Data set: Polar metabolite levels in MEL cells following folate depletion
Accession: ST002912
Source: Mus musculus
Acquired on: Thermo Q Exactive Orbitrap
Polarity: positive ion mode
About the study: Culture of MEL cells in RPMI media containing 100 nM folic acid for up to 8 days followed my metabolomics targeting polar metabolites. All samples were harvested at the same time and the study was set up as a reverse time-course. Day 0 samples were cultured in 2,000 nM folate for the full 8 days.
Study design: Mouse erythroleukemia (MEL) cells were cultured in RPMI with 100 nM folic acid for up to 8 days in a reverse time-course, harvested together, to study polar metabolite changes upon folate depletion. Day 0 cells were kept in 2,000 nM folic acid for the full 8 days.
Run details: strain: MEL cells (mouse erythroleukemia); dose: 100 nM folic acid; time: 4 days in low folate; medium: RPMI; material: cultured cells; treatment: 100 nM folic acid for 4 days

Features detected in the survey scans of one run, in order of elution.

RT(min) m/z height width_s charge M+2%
3.96 648.462 9.3e4 67 - -
3.96 245.113 6.6e4 16 - -
3.96 357.213 5.1e4 16 - -
3.99 704.578 5.4e4 6 - -
4.01 117.139 5.0e4 19 - -
4.04 229.097 2.5e5 25 1 -
4.04 319.197 1.7e5 38 1 -
4.04 242.175 5.6e4 15 - -
4.04 244.932 5.2e4 15 - -
4.06 128.071 1.0e5 45 - -
4.06 193.134 4.9e4 12 - -
4.08 274.139 1.2e5 32 - -
4.08 227.102 7.4e4 48 - -
4.08 119.085 6.9e4 25 - -
4.08 170.117 5.4e4 29 - -
4.08 78.956 5.1e4 19 - -
4.08 254.211 5.0e4 15 - -
4.08 750.541 5.0e4 10 - -
4.08 100.076 4.9e4 22 - -
4.11 246.133 8.1e4 56 - -
4.11 156.102 6.8e4 64 - -
4.11 200.128 6.4e4 64 - -
4.11 172.097 5.7e4 28 - -
4.11 112.076 5.6e4 34 - -
4.11 681.482 5.4e4 7 - -
4.11 246.170 5.3e4 26 - -
4.11 249.164 5.3e4 21 - -
4.13 219.134 9.4e4 40 - -
4.13 272.160 4.9e4 4 - -
4.16 248.160 4.7e5 38 - -
4.16 251.077 2.2e5 12 - -
4.16 242.222 9.9e4 69 - -
4.16 296.135 9.6e4 13 - -
4.16 74.060 6.6e4 29 - -
4.16 190.126 6.6e4 48 - -
4.16 238.180 6.0e4 98 - -
4.16 326.196 5.6e4 9 - -
4.16 794.602 5.5e4 7 - -
4.16 744.553 5.4e4 9 - -
4.16 243.055 5.2e4 6 - -
4.16 212.091 5.1e4 7 - -
4.16 812.615 5.0e4 12 - -
4.16 349.208 7.1e4 33 - -
4.18 203.103 4.2e5 40 - -
4.18 258.108 3.6e5 19 1 -
4.18 358.201 1.4e5 196 - -
4.18 249.062 9.9e4 12 - -
4.18 157.097 6.7e4 22 - -
4.18 294.121 5.7e4 18 - -
4.18 212.149 5.6e4 6 - -
4.18 322.910 5.4e4 12 - -
4.18 141.066 5.2e4 6 - -
4.23 708.512 3.4e5 301 - -
4.23 264.144 2.5e5 36 1 -
4.23 112.051 2.2e5 22 - -
4.23 418.048 5.8e4 66 - -
4.23 850.784 5.3e4 9 - -
4.23 274.165 5.2e4 4 - -
4.26 160.152 8.3e4 97 - -
4.26 550.629 6.9e4 85 - -
4.26 316.212 6.0e4 58 - -
4.26 160.181 5.4e4 12 - -
4.28 82.014 6.3e4 42 - -
4.28 771.608 4.9e4 10 - -
4.33 191.048 6.8e5 31 1 -
4.33 152.057 2.6e5 32 - -
4.33 174.076 2.1e5 16 - -
4.33 647.458 1.7e5 222 - -
4.33 266.091 6.2e4 6 - -
4.33 264.082 6.1e4 20 - -
4.33 340.348 5.7e4 12 - -
4.33 153.051 5.0e4 6 - -
4.35 180.066 3.9e5 26 1 -
4.35 88.022 2.1e5 28 - -
4.35 189.123 2.0e5 45 - -
4.35 180.087 1.2e5 40 - -
4.35 155.107 7.2e4 98 - -
4.35 148.043 5.9e4 20 - -
4.35 230.175 4.9e4 7 - -
4.35 172.153 4.9e4 16 - -
4.35 257.222 4.8e4 4 - -
4.38 130.050 1.0e5 63 - -
4.38 155.118 5.2e4 17 - -
4.40 242.100 6.6e5 47 - -
4.40 339.345 4.1e5 206 - -
4.40 143.082 2.2e5 22 - -
4.40 265.175 2.0e5 33 - -
4.40 220.109 1.6e5 29 - -
4.40 361.208 7.5e4 23 - -
4.40 754.535 5.8e4 13 - -
4.40 148.097 5.8e4 6 - -
4.40 139.018 5.0e4 10 - -
4.40 878.814 4.9e4 7 - -
4.43 156.138 8.2e4 51 - -
4.43 90.055 8.1e4 47 - -
4.43 260.160 7.7e4 37 - -
4.43 206.066 6.6e4 56 - -
4.43 305.171 6.5e4 117 - -
4.47 316.150 7.9e4 29 - -
4.47 258.074 7.6e4 41 - -
4.47 243.103 6.8e4 26 - -
4.47 421.335 6.0e4 60 - -
4.47 145.097 5.0e4 9 - -
4.47 193.134 5.0e4 6 - -
4.50 202.107 2.6e5 45 - -
4.50 251.981 1.1e5 86 - -
4.50 184.097 9.1e4 45 - -
4.50 850.784 6.0e4 16 - -
4.52 196.083 3.0e5 22 - -
4.52 246.114 1.4e5 35 - -
4.52 146.118 1.4e5 29 - -
4.52 368.153 5.7e4 32 - -
4.52 267.195 5.4e4 51 - -
4.53 290.153 5.5e5 39 1 6
4.55 298.114 4.1e5 35 1 -
4.55 210.134 2.8e5 22 - -
4.55 369.149 2.3e5 40 1 -
4.55 178.072 1.5e5 17 - -
4.55 291.172 1.2e5 35 1 -
4.55 267.077 1.1e5 36 - -
4.55 247.091 1.0e5 42 - -
4.55 258.170 5.1e4 31 - -
4.55 278.171 5.0e4 4 - -
4.57 240.071 1.7e5 30 - -
4.60 282.102 2.7e5 19 - -
4.60 246.099 2.2e5 41 - -
4.60 218.139 1.5e5 26 - -
4.60 245.026 9.5e4 32 - -
4.60 326.146 9.4e4 17 - -
4.60 223.108 5.9e4 19 - -
4.60 381.384 5.7e4 4 - -
4.60 201.160 5.1e4 6 - -
4.62 193.159 4.9e4 9 - -
4.64 118.082 2.2e5 17 - -
4.64 234.982 2.1e5 28 - -
4.64 336.195 1.7e5 15 - -
4.64 324.091 9.1e4 39 - -
4.64 221.115 7.5e4 28 - -
4.64 282.982 7.2e4 23 - -
4.64 355.216 6.4e4 12 - -
4.64 164.067 5.0e4 6 - -
4.67 267.009 2.2e5 32 - -
4.67 114.066 1.1e5 17 - -
4.67 454.419 8.8e4 10 - -
4.67 250.956 6.6e4 13 - -
4.67 112.076 6.2e4 7 - -
4.67 268.103 5.8e4 13 - -
4.67 282.150 5.7e4 15 - -
4.67 254.211 5.7e4 9 - -
4.67 153.051 5.6e4 7 - -
4.67 328.173 1.0e5 19 - -
4.69 139.067 2.1e5 17 - -
4.69 289.055 1.6e5 20 - -
4.69 533.386 6.4e4 108 - -
4.69 173.129 5.8e4 15 - -
4.72 162.998 2.0e5 28 - -
4.72 361.173 1.7e5 16 - -
4.72 193.083 1.5e5 19 - -
4.72 116.079 1.1e5 15 - -
4.72 211.169 7.2e4 41 - -
4.72 227.103 7.0e4 16 - -
4.72 308.185 6.9e4 10 - -
4.72 227.184 6.8e4 15 - -
4.72 410.186 5.3e4 4 - -
4.72 259.982 5.0e4 4 - -
4.74 125.082 1.1e5 131 - -
4.74 230.158 8.5e4 22 - -
4.74 648.462 6.8e4 13 - -
4.74 268.103 6.4e4 9 - -
4.74 342.160 5.7e4 10 - -
4.74 257.222 4.9e4 28 - -
4.77 242.158 4.4e5 28 - -
4.77 226.082 1.5e5 17 - -
4.77 332.185 4.8e4 7 - -
4.79 176.104 1.2e5 13 - -
4.79 116.071 8.3e4 39 - -
4.79 221.115 7.2e4 12 - -
4.79 184.133 6.7e4 6 - -
4.79 296.258 6.6e4 9 - -
4.79 384.311 5.5e4 4 - -
4.79 359.987 4.9e4 7 - -
4.81 229.154 6.5e5 26 - -
4.81 334.113 1.8e5 23 - -
4.81 70.065 8.9e4 155 - -
4.81 172.097 6.2e4 12 - -
4.81 199.049 5.7e4 9 - -
4.81 328.248 5.4e4 6 - -
4.81 254.211 5.3e4 13 - -
4.81 288.181 5.1e4 7 - -
4.81 260.186 5.1e4 9 - -
4.81 411.178 5.1e4 10 - -
4.81 308.619 5.0e4 6 - -
4.82 357.249 1.8e5 20 - -
4.84 96.081 1.8e5 159 - -
4.84 227.085 1.3e5 41 - -
4.84 391.219 7.6e4 25 - -
4.84 383.217 6.4e4 6 - -
4.84 272.138 5.9e4 29 - -
4.84 203.184 5.9e4 9 - -
4.84 170.118 5.6e4 10 - -
